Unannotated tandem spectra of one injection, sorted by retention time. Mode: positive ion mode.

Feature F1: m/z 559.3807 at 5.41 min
mass/charge  I
=========================
559.381      100
557.352      9
557.290      6
556.380      3
515.398      3
333.215      3
279.239      3
228.115      3
227.130      3
199.123      3
167.105      3
133.090      5
125.068      3
89.058       4

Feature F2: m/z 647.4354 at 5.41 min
mass/charge  I
=========================
647.433      100
645.896      8
645.400      20
645.349      9
645.306      6
644.421      9
644.363      6
437.255      5
339.249      14
335.213      8
333.204      10
221.131      6
215.122      11
171.138      6

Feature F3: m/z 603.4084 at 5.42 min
mass/charge  I
=========================
603.404      100
601.390      24
601.307      9
600.355      8
584.356      8
583.357      5
416.822      4
415.261      6
413.253      21
397.219      6
323.261      4
227.128      12
191.103      6
133.086      5

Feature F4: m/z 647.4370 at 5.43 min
mass/charge  I
=========================
647.433      100
645.867      7
645.388      19
644.379      16
602.857      6
335.221      12
333.205      11
323.257      7
319.229      6
317.175      7
215.126      10
195.123      7
133.084      10
81.073       9

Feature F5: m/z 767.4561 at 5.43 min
mass/charge  I
=========================
767.453      100
765.929      17
765.535      13
765.436      31
764.975      8
764.457      22
764.421      26
763.962      9
763.450      10
423.222      8
253.148      8
245.141      9
215.132      11
121.098      8

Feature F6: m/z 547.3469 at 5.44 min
mass/charge  I
=========================
547.348      100
545.331      54
544.406      7
544.309      9
527.386      7
465.281      6
415.256      7
347.213      6
333.730      7
325.281      9
223.134      6
159.115      7
135.079      6
89.061       11

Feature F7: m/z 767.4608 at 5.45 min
mass/charge  I
=========================
767.461      100
765.917      9
765.454      34
765.372      11
764.928      7
764.443      16
763.968      8
763.441      13
750.153      6
579.345      7
215.127      9
199.132      7
177.112      6
89.060       8

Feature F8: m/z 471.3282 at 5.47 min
mass/charge  I
=========================
471.332      100
469.317      22
469.164      4
468.293      5
421.239      4
406.166      4
405.160      5
339.258      5
327.174      4
319.230      4
239.146      5
195.133      4
161.065      8
133.086      6

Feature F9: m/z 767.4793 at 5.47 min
mass/charge  I
=========================
765.943      23
765.545      18
765.444      100
764.946      53
764.444      38
763.388      22
323.255      15
239.160      18
227.203      20
215.128      30
211.133      15
133.087      16
131.082      15
89.061       19

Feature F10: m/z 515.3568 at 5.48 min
mass/charge  I
=========================
515.354      100
513.344      27
513.287      7
512.758      3
512.338      6
487.541      3
477.187      2
430.797      2
409.254      2
335.273      2
277.132      3
275.085      3
248.096      2
151.082      3

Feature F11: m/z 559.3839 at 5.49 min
mass/charge  I
=========================
559.382      100
557.371      23
556.346      6
543.298      2
540.346      3
371.188      2
363.179      2
319.233      3
305.243      2
245.135      3
233.068      2
199.099      2
171.126      2
133.086      2

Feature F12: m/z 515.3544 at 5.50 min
mass/charge  I
=========================
515.354      100
513.340      24
512.753      2
480.355      2
399.721      2
389.176      2
357.210      3
351.222      2
319.222      3
315.198      4
286.126      2
213.103      2
175.063      3
135.103      2

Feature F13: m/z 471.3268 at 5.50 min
mass/charge  I
=========================
471.331      100
469.312      23
469.263      8
453.339      5
428.179      4
319.228      4
275.201      9
247.213      5
245.138      6
240.087      6
197.110      4
143.087      5
125.098      7
89.053       4

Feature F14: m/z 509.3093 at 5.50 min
mass/charge  I
=========================
509.309      100
507.286      16
506.320      6
494.327      8
493.331      9
453.317      7
382.099      7
343.282      9
338.230      8
293.193      6
215.128      9
151.116      8
149.100      6
89.081       6

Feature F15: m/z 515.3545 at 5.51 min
mass/charge  I
=========================
515.356      100
513.341      37
512.338      6
497.282      4
451.303      4
389.194      4
357.184      13
320.231      4
319.231      4
235.177      5
199.061      6
173.112      4
119.082      4
83.085       5

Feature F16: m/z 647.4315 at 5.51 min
mass/charge  I
=========================
647.432      100
645.413      26
645.353      9
644.393      11
644.375      11
509.325      6
422.245      8
379.245      5
335.212      8
333.203      8
284.209      5
247.093      6
215.123      12
151.110      10

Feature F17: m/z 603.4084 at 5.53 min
mass/charge  I
=========================
603.408      100
601.855      5
601.391      34
601.340      15
600.812      4
600.370      6
600.026      5
595.990      5
446.236      5
443.275      4
325.272      5
305.250      6
227.127      5
177.109      4

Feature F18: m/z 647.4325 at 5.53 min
mass/charge  I
=========================
647.435      100
645.398      25
644.389      11
628.434      6
627.416      9
469.327      8
319.223      9
305.249      10
297.163      6
227.199      6
209.119      6
191.106      8
133.105      6
89.061       10

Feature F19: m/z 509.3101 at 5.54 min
mass/charge  I
=========================
509.309      100
507.292      11
507.251      8
506.344      9
493.288      7
473.543      7
468.313      8
449.453      7
383.234      8
278.149      7
249.165      11
135.087      7
131.077      7
89.058       8

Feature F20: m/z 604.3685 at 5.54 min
mass/charge  I
=========================
604.362      79
602.426      11
602.381      43
601.829      12
601.389      100
601.322      18
584.862      15
509.818      10
425.336      14
307.261      12
305.249      24
299.146      12
277.101      10
261.221      9

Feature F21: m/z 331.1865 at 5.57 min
mass/charge  I
=========================
331.191      100
329.169      10
315.201      6
289.153      9
272.180      6
261.147      7
229.082      6
189.129      7
175.139      7
168.083      7
166.076      9
153.122      9
120.101      6
116.116      8

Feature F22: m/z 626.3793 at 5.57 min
mass/charge  I
=========================
626.380      12
624.365      10
624.031      26
623.371      6
623.031      100
622.025      8
559.022      6
541.008      11
478.992      5
310.954      4
267.941      5
247.931      4
245.934      8
89.062       5

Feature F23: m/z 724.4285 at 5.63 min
mass/charge  I
=========================
724.422      100
722.431      41
721.919      22
721.442      32
721.380      12
720.966      12
720.927      11
227.200      46
227.130      19
215.127      30
199.128      12
171.104      11
125.095      15
89.062       15

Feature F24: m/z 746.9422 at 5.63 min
mass/charge  I
=========================
746.938      100
745.442      43
744.931      25
744.479      22
744.428      42
743.928      39
743.444      23
415.230      44
227.202      50
227.125      31
215.131      29
177.110      24
153.091      36
133.085      31

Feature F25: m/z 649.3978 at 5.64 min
mass/charge  I
=========================
649.394      100
647.873      26
647.427      73
647.356      41
646.872      17
646.392      22
629.402      18
509.260      18
307.262      34
227.202      22
215.127      19
177.112      19
133.085      28
89.063       19

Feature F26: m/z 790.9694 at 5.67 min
mass/charge  I
=========================
790.962      100
789.394      15
788.982      26
788.937      15
788.476      28
788.410      24
787.979      40
787.479      56
779.462      31
687.361      15
293.211      16
228.200      21
227.199      65
89.059       15

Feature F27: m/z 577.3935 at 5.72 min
mass/charge  I
=========================
577.391      100
575.391      3
575.304      5
321.238      4
307.264      8
293.172      4
283.175      3
281.185      3
263.236      5
215.129      4
177.110      6
133.085      5
95.084       4
89.060       3

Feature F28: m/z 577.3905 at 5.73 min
mass/charge  I
=========================
577.393      100
575.353      10
575.295      12
574.634      5
574.431      5
308.265      12
307.266      18
245.229      5
227.197      5
177.110      7
133.098      11
131.086      6
97.103       5
89.060       17

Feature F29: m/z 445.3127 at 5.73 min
mass/charge  I
=========================
445.314      100
443.341      5
443.295      7
442.189      4
437.184      5
419.184      4
401.164      6
334.101      4
333.098      11
315.094      5
220.974      7
202.960      9
164.146      3
95.087       5

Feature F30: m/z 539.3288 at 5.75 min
mass/charge  I
=========================
539.330      100
537.308      17
536.822      13
536.313      17
321.240      11
308.265      8
307.260      25
245.226      14
199.088      8
133.083      15
101.059      9
95.086       14
89.059       9
85.066       9
